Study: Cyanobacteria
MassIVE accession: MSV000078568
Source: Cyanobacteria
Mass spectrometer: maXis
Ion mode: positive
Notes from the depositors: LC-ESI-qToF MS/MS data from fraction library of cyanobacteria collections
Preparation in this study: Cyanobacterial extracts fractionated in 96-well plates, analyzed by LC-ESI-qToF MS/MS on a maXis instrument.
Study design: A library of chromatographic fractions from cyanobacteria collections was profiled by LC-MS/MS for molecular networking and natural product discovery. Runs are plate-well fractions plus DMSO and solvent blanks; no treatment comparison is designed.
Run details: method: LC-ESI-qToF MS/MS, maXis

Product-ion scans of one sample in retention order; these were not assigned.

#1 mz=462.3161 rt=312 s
strong (>30%): 165.0742 291.1252 331.1595 349.1629 398.2075 399.2108 404.3397 426.2153 427.2215 428.2254
medium (5-30%): 123.0774 175.9153 219.0899 223.9916 229.0740 275.1985 337.1693 391.1812 397.2669 418.6764 429.3114 459.2561

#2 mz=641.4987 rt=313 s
strong (>30%): 207.0967 333.1997
medium (5-30%): 94.9527 206.1270 208.1009 223.1277 229.0798 236.9775 246.1148 275.1545 280.2657 287.1599 309.1427 311.1442 315.1888 331.1848 334.2056 335.2055 355.1797 357.1430 404.1756 507.1299

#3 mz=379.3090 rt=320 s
strong (>30%): 377.2247
medium (5-30%): 134.9780 190.1689 217.1962 280.2398 283.2432 295.1432 309.1320 313.1662 317.1279 325.0776 329.0009 332.1918 333.2018 336.1478 337.1791 345.2660 359.2287 361.7455 363.1399 377.1749 377.7306

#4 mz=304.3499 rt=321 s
strong (>30%): 105.0773 107.0472 119.0917 133.0976 145.0995 147.0818 159.1070 170.0962 177.8056 180.1114 188.0093 189.1600 202.1626 218.0916 218.1504 227.1277 234.9967 240.1258 248.1055 254.1134 292.9383 302.2169

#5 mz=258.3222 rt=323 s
strong (>30%): 103.0490 107.9634 172.0878 176.1454 177.8029 188.8726 189.1622 192.0838 205.0822 207.1723 214.0978 218.0827 218.9333 227.9262 231.1861 236.9395 236.9809 237.1127 239.0967 240.1063 252.9440 256.2635

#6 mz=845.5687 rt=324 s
strong (>30%): 100.0821 147.0865 219.1362 293.1937 338.1245 368.2473 377.2415 397.1684 438.2702 492.2856 572.3482 602.4758 633.3228 634.3411 640.7559 665.3531 666.3551 698.4680 725.3706 726.3663 746.8239 843.4316

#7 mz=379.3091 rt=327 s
strong (>30%): 377.2264
medium (5-30%): 91.0052 145.9446 156.8581 179.1084 233.1227 243.9095 247.1498 260.1710 274.0929 282.9032 288.8341 290.1818 291.1946 297.1295 310.9973 313.1786 331.1698 331.1907 333.2006 357.8941 360.2294

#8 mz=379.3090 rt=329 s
strong (>30%): 325.3643 377.2191
medium (5-30%): 76.0112 142.0800 158.9665 163.0706 171.1192 195.0327 235.0911 235.1277 267.0832 297.2392 300.2010 301.2157 315.2340 331.1541 332.1960 338.1683 345.2618 354.9293 359.2055 379.3060

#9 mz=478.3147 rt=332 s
strong (>30%): 341.2017 403.1682 416.6714

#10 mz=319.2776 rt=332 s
strong (>30%): 301.2097
medium (5-30%): 95.0808 119.0829 120.0688 157.0924 185.0867 189.1242 225.0953 233.1510 242.1283 244.9050 253.1242 255.1740 257.1937 275.2009 278.9546 285.1384 289.0740 298.1525 298.9228 302.2146 317.2045

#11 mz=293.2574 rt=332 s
strong (>30%): 131.0844 153.0870 160.1279 163.1112 165.1332 175.1402 214.1122 219.1752 223.1607 275.1934 291.1610 291.1894
medium (5-30%): 119.0785 143.0829 151.1085 205.1162 226.9505 245.0888 248.2397 250.0902 251.0858 254.9133

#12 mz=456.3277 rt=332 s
strong (>30%): 183.0181 424.2213
medium (5-30%): 98.0261 110.0580 137.0855 147.1130 155.0262 164.0677 165.0625 182.0315 185.0233 189.1614 207.1695 218.0568 219.0565 221.1027 256.8172 371.4431 406.1149 407.2043 425.2196 426.2224

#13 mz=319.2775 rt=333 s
strong (>30%): 269.1479 301.2103 302.2164
medium (5-30%): 95.0830 97.9456 109.0978 133.0978 177.0159 177.1244 183.1087 236.0539 239.1804 242.2836 248.1557 259.1676 265.0644 275.1389 287.1491 299.2093 313.2025 317.1388 317.2025

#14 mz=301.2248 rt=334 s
strong (>30%): 69.0400 91.0757 108.1063 118.9464 162.9693 164.1121 179.1433 183.1142 212.2355 214.1244 225.1257 232.1347 235.1405 248.1526 255.1651 255.2287 258.2779 259.0811 259.2829 261.9595 264.1708 292.1625

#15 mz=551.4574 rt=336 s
strong (>30%): 263.1289 279.1901 293.2064 295.1561 313.1666
medium (5-30%): 251.1284 264.1312 280.1960 281.1399 296.1606 299.1514 314.1659 331.1782
weak (<5%): 105.0016 269.1387 282.1487 287.1414 294.2064 301.1697 315.1771 332.1819 519.3371

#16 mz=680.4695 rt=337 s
strong (>30%): 367.1597 581.2792 582.2839
medium (5-30%): 119.0850 259.1026 301.1739 339.1751 359.2079 407.2810 409.2898 410.2968 411.2205 412.1857 413.1938 466.2326 493.2713 535.2706 537.3766 540.2642 552.2144 584.2797 657.3561

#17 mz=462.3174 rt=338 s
strong (>30%): 460.2480
medium (5-30%): 133.0951 148.0705 165.0795 197.0224 198.1386 201.0405 207.1767 218.1443 237.0758 260.1130 263.1249 268.1659 313.1749 315.1844 366.1799 379.2400 397.6760 414.2130 419.1901 423.7174 450.7833

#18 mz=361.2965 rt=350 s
strong (>30%): 359.2170
medium (5-30%): 107.0733 126.0183 140.0539 143.0841 175.0740 228.1633 257.1041 264.1085 273.0785 279.1922 301.1722 310.2180 318.9942 327.0571 347.2650 350.2311 357.8809 358.0969
weak (<5%): 237.2074 336.0812 341.6502

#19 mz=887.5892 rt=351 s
strong (>30%): 178.0276 179.0441 191.0613 301.1708 398.2084 492.2870 524.3072 546.3068 607.3282 647.3532 648.3747 685.4041 707.3689 708.3699 709.3691 767.3951 768.3971 769.3865 814.7684 827.4053 836.8456 887.5864

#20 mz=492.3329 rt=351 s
strong (>30%): 130.0562 160.1202 167.0697 201.1023 225.0382 239.2289 240.2301 257.2380 288.9248 313.2711 314.2812 315.8911 331.2852 332.2897 361.1767 361.2357 399.4198 426.8856 430.8384 450.1363 458.1968 462.2816

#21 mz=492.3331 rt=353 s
strong (>30%): 165.1255 239.2287 291.9778 293.2003 313.2716 324.0264 331.2844 332.3083 361.2359 363.1544 370.2703 380.6871 403.8039 424.4306 425.1936 444.1982 458.1851 458.9435 459.1846 460.1849 474.6804 490.3375

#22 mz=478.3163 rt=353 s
strong (>30%): 475.3267 476.2572 476.3253
medium (5-30%): 140.0658 177.1319 230.0856 233.8627 239.2658 281.1463 301.1880 314.0124 339.2340 351.2714 358.7415 363.1582 365.0571 385.9751 390.3159 396.3395 423.3692 438.3032 450.8973

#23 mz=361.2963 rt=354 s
strong (>30%): 148.1045 166.0706 201.1224 205.0992 206.9218 228.2417 243.2508 252.0046 255.1232 261.1252 272.1127 277.2189 291.1631 294.1384 301.1766 303.9647 319.8767 321.2095 325.0951 327.1726 345.3764 359.2227

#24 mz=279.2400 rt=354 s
strong (>30%): 53.0796 91.0508 97.0002 133.1101 137.1322 141.0877 143.0852 149.0920 149.1280 161.1309 179.1414 180.1470 187.1452 189.1024 195.1416 209.1483 216.8997 217.1577 231.9371 258.1075 277.1812 277.2148

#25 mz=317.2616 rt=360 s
strong (>30%): 107.0062 164.0770 219.0958
medium (5-30%): 92.0562 96.1140 148.0824 158.1918 173.1308 178.0980 189.0852 193.0766 214.9107 220.0996 222.1366 223.1612 253.0922 270.1557 275.1918 296.3472 303.2380 315.1945 315.2204

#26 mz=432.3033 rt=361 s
strong (>30%): 167.9894 180.8757 186.1875 200.9979 220.8806 221.0907 226.9532 228.1752 232.1490 233.0839 256.0710 290.0898 294.1823 298.9225 319.1883 335.2423 341.0029 359.3521 369.0338 413.6820 429.2824 429.3154

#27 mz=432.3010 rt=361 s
strong (>30%): 178.9855 209.0888 215.0303 226.9499 317.2027 318.2089 319.1819 319.2216 320.1883 331.2130 349.1888 351.1852 355.1800 381.0479 385.8250 389.0385 394.4156 417.2846 429.2482 429.3161 429.3937 430.3282

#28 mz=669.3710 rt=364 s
strong (>30%): 239.1610 361.2308 426.9886 525.2085 539.2260 540.2303 553.2024 568.2316 569.2375 666.3394 667.3430 667.4361
medium (5-30%): 140.0633 248.0796 255.0879 341.2126 344.2192 372.1629 403.0320 547.1327 636.1583 661.8186

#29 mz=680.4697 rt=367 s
strong (>30%): 468.1980 469.2002
medium (5-30%): 179.1028 226.9503 229.0751 268.0894 341.1795 361.2311 362.3050 381.1858 396.1728 480.2405 481.2354 497.8300 530.7485 580.3008 581.2852 583.4717 599.3085 615.7820 668.9704 677.4396

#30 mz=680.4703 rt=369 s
strong (>30%): 361.2294 385.2297 468.1942 469.2027 581.2819
medium (5-30%): 223.1049 263.0907 346.2312 353.2063 365.2320 376.0566 412.2546 422.2354 497.8214 547.7057 549.5379 569.2567 582.2803 590.7832 643.3374 671.8257 678.4874

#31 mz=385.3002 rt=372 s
strong (>30%): 100.0922 129.0527 155.1253 163.9383 203.1426 210.1551 214.8437 229.1234 231.1010 244.1050 262.1198 273.8883 285.1450 305.2393 307.1095 313.1804 320.2931 354.2092 355.0340 367.1739 376.8714 383.2120

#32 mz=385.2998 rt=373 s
strong (>30%): 131.0295 150.0580 185.1243 185.2245 213.1576 235.1539 241.0451 268.8910 272.2960 287.1310 288.0795 295.2310 300.1934 305.2076 317.0487 329.6896 333.8806 342.2130 346.1158 355.7126 383.2120 383.2823

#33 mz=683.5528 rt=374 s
strong (>30%): 680.3436 681.3497
medium (5-30%): 146.9920 165.1201 223.0956 258.1317 264.1244 280.2487 340.1872 358.2209 368.8769 435.2658 468.2029 469.2014 483.2125 575.0688 576.2436 580.2831 581.2847 623.0334 680.4832 681.4648

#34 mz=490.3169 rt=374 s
strong (>30%): 106.0607 132.9939 145.1062 148.0848 165.1252 169.1663 235.1333 275.2004 282.8939 290.1710 300.8248 364.1216 384.1778 395.2420 396.8660 402.2129 421.2171 424.1797 442.8352 451.8775 452.4701 470.1761

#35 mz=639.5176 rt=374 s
strong (>30%): 158.9586 174.0459 190.0007 294.2026 295.2276 303.1734 361.2414 368.1815 385.2474 412.1853 456.3777 473.7390 517.5293 532.2301 535.2360 544.6954 553.3076 574.8445 622.9042 636.3184 636.3831 637.2576

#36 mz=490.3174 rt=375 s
strong (>30%): 143.0824 169.1648 288.9223 352.6742 365.1429 383.1479 486.1343 488.2489

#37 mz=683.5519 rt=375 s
strong (>30%): 155.0654 359.2097 468.2023 680.3470 681.3547
medium (5-30%): 117.0690 189.1317 192.0967 199.0973 217.9114 276.2113 303.1452 332.0206 335.1651 361.2314 377.1717 377.2408 388.1941 413.1065 435.2236 483.2196 583.3019

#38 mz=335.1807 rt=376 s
strong (>30%): 205.1155 206.1173 263.1899 317.2077 333.1999
medium (5-30%): 117.0366 145.1004 147.1366 151.0762 164.0805 180.0892 207.0298 211.1077 238.2194 247.1267 248.1479 275.1807 276.9428 291.2395 304.9915 327.6719 333.3299

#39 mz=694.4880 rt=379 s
strong (>30%): 482.2138 595.2973
medium (5-30%): 223.0933 228.0956 268.0909 269.0957 319.1730 345.1635 361.2297 381.1772 385.2364 424.8969 480.2432 481.4087 483.2181 484.2126 577.2853 578.2880 596.3104 622.3419 692.2598
weak (<5%): 362.9273

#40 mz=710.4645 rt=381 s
strong (>30%): 498.1859 594.2516 707.4988 708.4960
medium (5-30%): 137.0648 217.1316 291.1459 314.2810 348.6805 361.2308 361.2573 362.2377 390.0217 407.6935 489.1387 491.2628 496.2781 499.2400 558.9338 593.3415 611.2748 691.7414

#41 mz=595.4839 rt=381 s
strong (>30%): 109.0665 155.0681 171.0607 186.0767 200.0993 230.1041 232.0860 237.1834 245.1173 257.1590 326.8923 363.2498 383.1902 387.1145 409.2060 450.2433 463.7220 499.7649 513.2837 539.8539 572.2250 589.1697

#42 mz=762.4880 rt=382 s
strong (>30%): 694.3682 695.3738
medium (5-30%): 201.0598 321.1154 337.0920 482.2093 577.3050 673.3137 696.3735 697.3817 716.3575
weak (<5%): 197.1205 260.1359 420.2877 521.5643 622.3436 636.0093 675.8001 683.6877 714.7959 717.3500 742.5284

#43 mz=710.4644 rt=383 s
strong (>30%): 498.1899 593.2626 611.2715 707.4982 708.4842
medium (5-30%): 121.1008 258.1529 274.2220 291.9449 363.7018 371.1604 397.1573 414.9801 440.4029 452.1928 496.2077 512.7072 568.2570 572.8876 648.3318 699.8957 706.3080

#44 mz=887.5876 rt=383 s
strong (>30%): 603.3581 647.3508 707.3683 708.3702 709.3760 767.3902
medium (5-30%): 178.0282 290.1229 452.2538 562.3417 615.3260 648.3484 675.3490 676.3503 694.3592 695.3536 695.3925 710.3813 723.3909 768.3854 827.4148 828.4109

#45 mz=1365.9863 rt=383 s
strong (>30%): 694.3682 695.3695
medium (5-30%): 696.3741
weak (<5%): 697.3699

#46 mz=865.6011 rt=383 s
strong (>30%): 178.0282 474.2825 492.2931 653.3616 654.3651 685.3885 686.3871 745.4098 746.4094
medium (5-30%): 173.1317 175.1462 222.0556 227.1775 290.1165 434.2494 438.2399 451.1864 493.2907 599.3148 600.3208 714.3842 747.4177

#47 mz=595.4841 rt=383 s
strong (>30%): 183.0916 183.2101 190.1169 213.0802 215.0883 227.1251 279.1682 355.6768 381.2100 391.2259 403.2493 440.4489 452.4256 472.2434 482.2002 488.9412 509.3507 537.3647 578.1303 578.2452 592.4456 593.4197

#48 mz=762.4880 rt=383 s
strong (>30%): 694.3683 695.3708
medium (5-30%): 321.1147 577.2932 696.3680 697.3970 716.3508
weak (<5%): 162.9439 254.1361 285.1056 294.1595 302.1083 319.0913 404.8456 495.2638 512.2116 531.1312 609.8422 670.0543 672.4625 713.3447 759.4429

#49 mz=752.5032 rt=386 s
strong (>30%): 150.0532 323.0809 390.9134 497.3148 539.2713 540.2153 549.2109 653.3068 752.5096
medium (5-30%): 137.0924 227.0852 243.1853 315.0920 333.1061 355.6678 477.0852 479.2178 496.2005 553.2460 567.8182 688.7274 692.3390

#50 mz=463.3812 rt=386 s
strong (>30%): 250.0396 308.1251 355.6682 356.1691 357.1934 460.3964 461.2574 461.4091
medium (5-30%): 95.0419 126.1300 134.0865 156.0811 199.1005 239.0901 257.1423 293.0739 301.1634 347.1129 353.1947 378.4454 421.1888 441.2119

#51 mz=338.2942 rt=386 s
strong (>30%): 235.1262
medium (5-30%): 51.9674 95.0070 149.0975 181.1114 189.1212 193.1137 195.1297 208.8787 233.1812 234.1161 236.1338 250.1403 252.9023 263.1582 264.2086 269.1375 275.1973 277.0693 303.2245 319.2210 320.2386

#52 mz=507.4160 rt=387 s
strong (>30%): 504.2464 505.2504
medium (5-30%): 170.1192 171.0618 239.0963 263.1324 348.1817 355.6667 356.1717 357.7090 388.2146 391.2204 410.9258 422.2123 434.1665 446.2187 458.7325 477.7115 491.7291 494.8146 501.2552 505.7481

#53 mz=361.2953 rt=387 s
strong (>30%): 91.0508 139.9926 146.1079 159.0767 159.1144 171.1097 173.1308 183.1123 205.0818 231.9337 245.1086 247.1275 257.1094 258.1178 263.0646 265.1509 273.1738 274.7188 277.1654 335.1950 341.2029 341.2603

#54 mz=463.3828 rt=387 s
strong (>30%): 111.0771 115.9542 163.1093 171.0618 242.9774 261.0798 268.9989 273.1310 274.1616 301.1220 306.1753 355.6666 369.9023 377.1919 378.1852 391.1732 417.1587 424.1841 432.2857 454.2037 460.3856 461.3997

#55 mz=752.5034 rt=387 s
strong (>30%): 239.0778 257.1519 315.0986 336.1978 394.0205 419.2385 480.1987 480.3121 483.2085 496.2058 540.2160 575.2603 584.2747 598.2661 613.3198 635.2980 653.3061 696.3643 706.5433 708.3167 732.7961 749.4847

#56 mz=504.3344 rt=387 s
strong (>30%): 142.0560 155.0627 164.1115 181.0632 226.1770 243.1147 256.7659 259.0257 271.1380 347.6805 353.2060 355.6610 359.2163 366.7395 380.9508 381.1860 395.4718 402.2611 410.8572 419.1978 421.2175 488.3322

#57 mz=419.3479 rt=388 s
strong (>30%): 140.0657 166.0833 275.1611 277.1887 278.7416 320.2299 322.9200 327.1290 341.2012 345.0431 351.9652 352.9031 355.2289 355.6754 357.2123 370.9213 375.2028 375.8616 376.2494 416.3136 417.2115 417.6833

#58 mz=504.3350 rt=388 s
strong (>30%): 111.0373 124.9859 127.0318 155.0657 170.0852 179.1054 213.1287 221.1380 226.9443 232.0853 243.1165 279.2270 295.0535 355.6714 375.6512 377.1340 387.9402 408.2150 411.0833 421.2130 461.2553 500.8053

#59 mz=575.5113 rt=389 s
strong (>30%): 148.1067 156.0736 161.0914 177.1079 239.1024 243.9090 292.9036 317.2511 331.1950 362.2292 383.1528 416.8579 436.2468 448.2972 453.1015 464.1752 522.3086 532.8001 536.7492 560.3213 565.7199 573.3831

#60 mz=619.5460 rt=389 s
strong (>30%): 195.1159 216.1292 220.9339 233.1569 255.1674 276.2120 317.1412 331.1754 335.2533 337.2388 409.1888 497.1462 512.3043 514.5908 535.0905 539.1174 545.2673 551.8823 559.1346 559.9868 573.8386 616.3820
